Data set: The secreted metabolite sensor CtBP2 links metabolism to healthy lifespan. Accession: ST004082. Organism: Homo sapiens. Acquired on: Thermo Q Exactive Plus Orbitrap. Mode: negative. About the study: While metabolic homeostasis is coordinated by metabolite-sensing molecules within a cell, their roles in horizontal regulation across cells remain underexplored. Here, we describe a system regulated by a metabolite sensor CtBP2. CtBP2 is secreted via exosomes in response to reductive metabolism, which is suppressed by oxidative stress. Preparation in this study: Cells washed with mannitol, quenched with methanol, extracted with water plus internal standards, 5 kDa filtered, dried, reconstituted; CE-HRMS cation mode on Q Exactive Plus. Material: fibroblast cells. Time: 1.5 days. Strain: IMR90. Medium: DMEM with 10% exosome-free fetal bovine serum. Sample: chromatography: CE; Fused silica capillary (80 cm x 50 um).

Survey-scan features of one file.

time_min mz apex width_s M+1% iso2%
1.59 96.969 3.5e5 3 - -
1.59 96.970 4.4e5 2 - -
1.63 96.970 4.8e5 3 0 -
1.65 96.969 5.4e5 3 0 1
1.67 78.959 3.8e5 7 0 -
1.69 96.970 6.2e5 4 - -
1.69 78.959 4.0e5 4 - -
1.71 78.959 4.0e5 2 - -
1.73 96.969 6.2e5 3 - -
1.75 96.969 6.7e5 3 - -
1.76 78.959 4.2e5 4 - -
1.82 78.959 4.0e5 3 - -
1.83 96.970 6.2e5 5 - -
1.84 78.959 3.9e5 3 - -
1.87 78.959 4.0e5 3 - -
1.91 96.970 6.4e5 4 - -
1.92 78.959 4.0e5 5 - -
1.98 96.970 5.6e5 5 - -
2.00 78.959 3.9e5 2 - -
2.02 96.970 6.7e5 2 - -
2.03 78.959 4.4e5 10 - -
2.06 96.970 6.9e5 8 0 1
2.14 680.035 4.4e5 49 - -
2.17 96.969 6.8e5 4 - -
2.22 96.970 5.1e5 3 - -
2.24 96.970 6.4e5 3 - -
2.30 78.959 4.6e5 4 0 -
2.31 96.970 6.6e5 3 - -
2.34 78.959 4.0e5 2 - -
2.36 156.991 2.6e6 3 8 14
2.36 352.945 6.3e5 2 9 30
2.36 128.996 6.1e5 3 - -
2.36 254.968 5.9e5 2 6 19
2.37 156.991 4.9e6 2 4 7
2.44 96.970 6.1e5 5 - -
2.46 78.959 4.0e5 5 - -
2.48 78.959 3.5e5 3 - -
2.49 96.970 5.9e5 3 - -
2.55 96.970 6.2e5 2 - -
2.59 78.959 4.2e5 6 - -
2.60 96.970 6.7e5 5 - -
2.65 96.970 5.9e5 2 - -
2.68 96.970 6.6e5 5 - -
2.68 78.959 4.2e5 4 - -
2.69 96.970 5.8e5 3 - -
2.71 96.970 6.5e5 5 - -
2.73 78.959 4.4e5 4 - -
2.78 141.017 2.5e6 2 5 1
2.78 223.020 5.6e5 2 7 1
2.85 78.959 3.8e5 2 - -
2.87 78.959 4.3e5 2 - -
2.87 96.970 6.5e5 4 - -
2.91 78.959 4.2e5 3 - -
2.93 96.970 6.2e5 5 - -
2.94 78.959 3.8e5 2 - -
2.96 78.959 4.1e5 4 - -
3.00 96.970 6.6e5 6 - -
3.01 78.959 4.8e5 4 - -
3.07 96.970 6.0e5 2 - -
3.09 96.970 6.4e5 4 - -
3.10 96.970 6.2e5 3 - -
3.12 78.959 4.2e5 8 - -
3.13 96.970 6.0e5 3 - -
3.17 201.025 5.1e5 7 13 15
3.26 96.970 6.0e5 6 - -
3.26 78.959 3.7e5 9 - -
3.32 96.970 6.3e5 2 - -
3.33 78.959 4.1e5 5 0 -
3.35 96.970 6.7e5 4 - -
3.37 78.959 4.3e5 2 - -
3.38 96.970 6.3e5 2 - -
3.40 78.959 4.4e5 4 - -
3.43 96.970 6.8e5 3 - -
3.51 96.970 6.9e5 8 - -
3.51 78.959 4.7e5 8 - -
3.58 78.959 4.2e5 3 - -
3.63 78.959 4.3e5 3 - -
3.64 96.970 6.9e5 3 - -
3.64 78.959 4.2e5 3 - -
3.66 78.959 4.4e5 3 - -
3.69 78.959 4.5e5 4 - -
3.73 96.970 6.9e5 7 - -
3.75 96.970 5.4e5 3 - -
3.75 78.959 4.2e5 4 - -
3.77 173.104 8.6e5 2 6 -
3.78 96.970 4.7e5 2 - -
3.80 78.959 4.2e5 4 - -
3.91 96.970 7.1e5 4 - -
3.91 78.959 4.6e5 6 - -
3.94 78.959 4.1e5 4 - -
4.05 96.969 7.1e5 6 - -
4.05 78.959 4.7e5 5 - -
4.10 323.146 5.6e5 2 12 1
4.12 78.959 4.3e5 2 - -
4.15 96.970 6.5e5 3 - -
4.17 96.969 6.9e5 4 - -
4.18 78.959 4.5e5 9 - -
4.24 485.199 5.0e5 2 21 4
4.28 96.970 7.3e5 5 - -
4.33 96.970 7.6e5 6 - -
4.39 78.959 4.7e5 3 - -
4.40 96.969 7.1e5 2 - -
4.42 96.970 7.9e5 2 - -
4.42 78.959 5.1e5 2 - -
4.49 78.959 4.8e5 8 - -
4.50 96.970 7.3e5 6 - -
4.52 78.959 4.8e5 2 - -
4.53 96.969 7.5e5 6 - -
4.55 78.959 4.7e5 4 - -
4.56 680.035 4.4e5 143 - -
4.58 78.959 4.5e5 3 - -
4.62 96.970 5.7e5 3 - -
4.64 78.959 4.7e5 3 - -
4.67 78.959 4.7e5 3 - -
4.69 96.970 6.9e5 3 - -
4.69 78.959 4.7e5 2 - -
4.72 96.969 7.3e5 4 - -
4.72 78.959 4.6e5 3 - -
4.74 78.959 4.7e5 4 - -
4.75 279.048 8.6e5 2 - -
4.77 241.093 2.0e7 4 - -
4.77 363.150 1.3e7 4 13 2
4.77 423.171 2.0e6 4 16 3
4.78 183.076 3.6e5 2 9 -
4.80 181.072 5.4e7 4 7 1
4.80 242.096 1.9e6 4 - -
4.80 163.061 6.7e5 4 - -
4.80 296.135 4.3e5 4 11 -
4.80 279.048 3.4e5 2 - -
4.81 361.135 2.3e6 2 13 4
4.81 285.082 8.5e5 2 - -
4.81 103.004 8.0e5 2 - -
4.81 359.119 7.3e5 2 14 -
4.81 87.009 6.5e5 2 - -
4.81 179.056 5.3e5 2 - -
4.81 343.124 4.3e5 2 13 -
4.81 101.024 3.8e5 2 - -
4.81 133.014 3.4e5 2 - -
4.82 225.061 7.7e5 4 - -
4.82 211.082 4.5e5 2 - -
4.85 241.093 1.4e7 2 9 2
4.85 363.150 1.1e7 2 13 2
4.85 182.075 4.2e6 2 2 -
4.85 271.067 4.1e6 2 - -
4.85 227.077 2.7e6 2 7 -
4.85 285.082 1.8e6 2 - -
4.85 116.983 1.3e6 2 - -
4.85 118.998 1.1e6 2 - -
4.85 214.069 1.0e6 2 - -
4.85 228.072 1.0e6 2 - -
4.85 183.076 7.8e5 2 - -
4.85 257.088 6.7e5 4 - -
4.85 224.077 5.8e5 2 - -
4.85 181.067 3.7e5 2 - -
4.85 301.077 3.4e5 2 - -
4.86 270.083 7.5e5 2 - -
4.86 244.067 4.2e5 2 - -
4.87 75.009 9.7e5 4 - -
4.88 87.009 8.3e5 5 - -
4.88 105.019 5.9e5 4 - -
4.88 161.045 5.6e5 4 6 -
4.88 159.030 5.2e5 4 - -
4.88 177.040 5.0e5 5 9 11
4.88 101.024 4.6e5 5 - -
4.88 88.004 4.5e5 4 - -
4.88 175.025 4.4e5 4 - -
4.88 113.024 4.3e5 4 - -
4.88 143.035 4.1e5 3 - -
4.88 115.040 3.6e5 3 - -
4.88 129.019 3.5e5 5 - -
4.91 146.993 6.0e5 2 - -
4.91 133.014 5.6e5 8 - -
4.91 130.998 4.5e5 2 - -
4.91 145.014 4.5e5 5 - -
4.91 161.009 4.3e5 5 - -
4.91 115.004 4.1e5 4 - -
4.91 117.019 4.0e5 5 - -
4.91 163.025 3.9e5 6 - -
4.91 135.030 3.7e5 4 - -
4.91 99.009 3.6e5 5 - -
4.91 173.009 3.5e5 2 - -
4.92 361.135 9.6e5 2 13 -
4.92 257.088 1.3e6 2 9 -
4.92 270.083 9.5e5 2 - -
4.92 163.061 7.4e5 2 10 -
4.93 181.072 8.5e7 3 0 1
4.93 363.150 2.2e7 2 13 2
4.93 182.075 5.4e6 3 3 1
4.93 227.077 2.3e6 2 - -
4.93 228.072 1.4e6 2 5 -
4.93 256.104 1.1e6 2 9 -
4.93 270.119 4.6e5 2 8 -
4.93 149.009 4.2e5 5 - -
4.94 241.093 2.5e7 2 9 2
4.94 327.141 2.5e6 2 13 -
4.94 285.082 2.4e6 3 9 2
4.94 423.171 2.3e6 2 17 -
4.94 312.166 1.6e6 2 10 -
4.94 271.067 1.2e6 5 - -
4.94 362.145 8.3e5 2 - -
4.94 346.150 8.1e5 2 18 -
4.94 118.998 7.9e5 5 4 -
4.94 298.150 4.5e5 2 - -
4.94 317.072 4.4e5 3 17 -
4.94 301.077 4.0e5 3 14 -
4.96 279.048 8.0e5 19 7 -
4.99 130.087 7.5e5 6 7 -
4.99 96.969 3.9e5 4 - -
5.04 145.062 1.2e6 4 - -
5.04 164.072 4.5e5 8 - -
5.07 96.969 3.9e5 3 - -
5.10 327.141 9.9e5 11 12 -
5.10 164.072 5.6e5 4 1 1
5.11 145.062 1.5e6 3 5 -
5.11 118.051 3.9e5 4 - -
5.11 180.066 5.5e5 12 4 -
5.17 145.062 2.1e6 3 0 1
5.17 96.969 3.8e5 2 - -
5.18 118.051 8.8e5 6 - -
5.22 181.072 2.4e6 5 - -
5.22 118.051 1.1e6 2 - -
5.22 300.130 4.5e5 5 10 2
5.23 96.969 5.3e5 4 - -
5.23 118.051 1.3e6 2 5 1
5.25 96.969 5.7e5 5 - -
5.28 124.007 7.4e5 3 - -
5.30 181.072 1.1e6 6 0 -
5.33 124.007 1.4e6 4 - -
5.33 96.970 3.5e5 4 - -
5.39 124.007 1.4e6 5 - -
5.39 96.969 4.9e5 6 - -
5.41 96.970 5.2e5 3 - -
5.44 78.959 3.6e5 6 - -
5.50 96.969 5.2e5 3 - -
5.51 78.959 3.7e5 2 - -
5.54 96.969 5.8e5 3 - -
5.54 78.959 4.0e5 6 - -
5.56 96.969 6.0e5 2 - -
5.58 96.969 5.9e5 2 - -
5.59 96.970 5.5e5 2 - -
5.60 78.959 4.6e5 2 - -
5.61 96.970 7.1e5 3 - -
5.62 78.959 4.6e5 3 - -
5.64 96.970 8.0e5 4 - -
5.67 78.959 5.0e5 11 - -
5.75 96.970 6.6e5 2 - -
5.77 96.970 5.5e5 3 - -
5.80 96.969 6.0e5 2 - -
5.82 78.959 4.4e5 5 - -
5.83 96.970 6.9e5 3 - -
5.84 78.959 3.9e5 2 - -
5.85 96.970 6.1e5 3 - -
5.88 78.959 3.9e5 2 - -
5.94 181.072 9.1e5 2 0 1
6.00 662.102 2.2e6 3 21 4
6.00 760.079 4.9e5 3 24 7
6.03 96.969 6.4e5 2 - -
6.03 78.959 4.3e5 4 - -
6.06 96.970 7.1e5 4 - -
6.09 78.959 4.2e5 3 - -
6.11 78.959 4.5e5 2 - -
6.13 78.959 4.6e5 3 - -
6.16 96.969 7.7e5 5 - -
6.18 78.959 4.8e5 8 0 -
6.19 78.959 5.3e5 2 0 -
6.20 96.969 7.3e5 7 - -
6.30 78.959 4.2e5 2 - -
6.33 96.969 6.9e5 5 - -
6.33 78.959 4.7e5 4 0 -
6.35 96.970 5.5e5 3 - -
6.38 78.959 4.3e5 2 - -
6.39 96.970 6.5e5 2 - -
6.42 96.970 7.1e5 3 - -
6.43 78.959 4.6e5 6 - -
6.49 96.970 7.9e5 7 - -
6.50 78.959 4.3e5 2 - -
6.51 96.970 6.8e5 2 - -
6.51 78.959 5.0e5 2 - -
6.55 78.959 4.8e5 3 - -
6.58 96.970 7.5e5 6 - -
6.65 96.970 6.7e5 2 - -
6.65 78.959 4.5e5 3 - -
6.67 96.970 7.1e5 2 - -
6.68 78.959 4.6e5 3 - -
6.70 96.969 6.5e5 4 - -
6.70 78.959 4.2e5 3 - -
6.72 96.970 7.5e5 6 - -
6.72 78.959 4.6e5 3 - -
6.77 78.959 4.3e5 4 - -
6.79 78.959 4.5e5 2 - -
6.80 96.970 6.9e5 2 - -
6.82 78.959 4.4e5 2 - -
6.85 96.969 6.6e5 4 0 -
6.91 96.970 7.2e5 4 - -
6.96 78.959 5.3e5 3 - -
6.97 242.080 1.3e6 5 7 1
6.97 96.969 6.1e5 2 - -
6.98 96.969 6.6e5 5 - -
7.00 78.959 5.9e5 8 - -
7.02 218.103 1.0e6 3 0 1
7.02 96.969 6.6e5 5 - -
7.09 306.076 1.0e7 4 11 5
7.09 613.160 1.2e6 3 19 7
7.09 404.053 6.4e5 5 11 5
7.15 96.970 7.5e5 2 - -
7.15 78.959 4.7e5 2 - -
7.18 78.959 4.8e5 8 - -
7.25 78.959 4.6e5 3 - -
7.28 241.012 3.4e5 4 6 2
7.30 96.970 6.3e5 3 - -
7.31 140.012 3.4e5 3 2 1
7.34 78.959 5.2e5 6 - -
7.39 96.970 8.1e5 8 - -
7.41 78.959 4.9e5 8 - -
7.42 78.959 4.8e5 3 - -
7.47 96.970 7.1e5 2 - -
7.47 78.959 4.6e5 2 - -
7.50 78.959 4.7e5 3 0 -
7.51 96.969 7.4e5 9 - -
7.53 78.959 4.7e5 5 0 -
7.57 305.069 2.6e6 4 22 -
7.57 611.145 2.0e6 4 22 3
7.57 709.121 4.6e5 5 25 2
7.61 78.959 4.3e5 2 - -
7.63 78.959 4.9e5 10 - -
7.64 96.970 7.1e5 2 - -
7.67 96.969 7.9e5 7 - -
7.71 563.068 4.0e5 3 18 5
7.72 606.074 5.3e6 4 18 4
7.72 302.533 3.1e6 4 5 -
7.72 303.035 5.5e5 4 26 -
7.72 704.051 5.2e5 5 21 7
7.73 231.069 6.2e5 4 12 5
7.74 96.970 7.1e5 4 - -
7.78 96.970 7.5e5 2 - -
7.79 96.970 6.9e5 4 - -
7.80 96.970 7.1e5 2 - -
7.80 78.959 4.6e5 3 - -
7.83 96.970 8.0e5 3 0 -
7.83 78.959 5.0e5 3 - -
7.85 78.959 4.3e5 2 - -
7.87 78.959 4.6e5 8 - -
7.88 565.048 1.6e6 6 16 4
7.88 282.020 4.4e5 6 3 -
7.93 96.969 6.2e5 5 - -
8.01 146.046 1.0e7 2 - -
8.06 146.046 1.7e7 4 0 1
8.06 293.099 9.6e5 5 11 2
8.06 244.022 9.2e5 10 6 -
8.06 147.049 8.9e5 6 2 1
8.06 102.056 5.4e5 6 5 -
8.06 128.035 4.4e5 2 6 -
8.09 192.033 2.8e6 2 6 4
8.09 385.074 3.8e5 2 - -
8.10 96.969 7.2e5 2 - -
8.10 78.959 4.6e5 2 - -
8.17 78.959 4.6e5 2 - -
8.19 96.970 8.5e5 5 - -
8.19 78.959 5.2e5 3 - -
8.22 78.959 5.2e5 4 - -
8.25 96.970 8.1e5 4 - -
8.30 96.969 7.6e5 3 - -
8.30 78.959 5.1e5 6 - -
8.36 78.959 4.7e5 6 - -
8.38 132.030 9.0e5 2 - -
8.40 132.030 2.5e6 2 0 1
8.42 230.007 3.5e5 4 4 2
8.44 78.959 4.5e5 3 - -
8.44 135.030 3.4e5 2 4 2
8.47 78.959 5.0e5 4 - -
8.48 78.959 4.9e5 3 - -
8.50 96.970 7.7e5 4 - -
8.52 78.959 5.0e5 2 0 -
8.57 78.959 5.2e5 7 - -
8.58 96.970 8.1e5 5 - -
8.60 96.970 6.7e5 2 - -
8.62 128.035 1.0e6 2 10 1
8.62 78.959 4.7e5 4 - -
8.63 128.035 1.9e6 3 5 1
8.64 96.969 7.3e5 2 - -
8.68 78.959 5.2e5 3 - -
8.69 96.970 8.3e5 5 0 -
8.71 78.959 4.4e5 2 - -
8.74 96.970 7.2e5 3 - -
8.74 78.959 5.2e5 4 - -
8.78 78.959 5.2e5 3 - -
8.80 78.959 4.9e5 5 - -
8.81 96.970 8.2e5 7 - -
8.86 323.028 4.4e5 4 10 2
8.88 96.970 8.0e5 6 - -
8.88 78.959 5.2e5 5 - -
8.94 78.959 5.1e5 3 - -
8.98 96.970 8.2e5 7 - -
9.00 78.959 5.2e5 4 - -
9.05 96.970 7.7e5 2 - -
9.09 78.959 5.1e5 2 - -
9.12 78.959 5.4e5 3 - -
9.13 96.969 8.3e5 4 - -
9.16 78.959 5.4e5 3 - -
9.17 96.970 7.1e5 2 - -
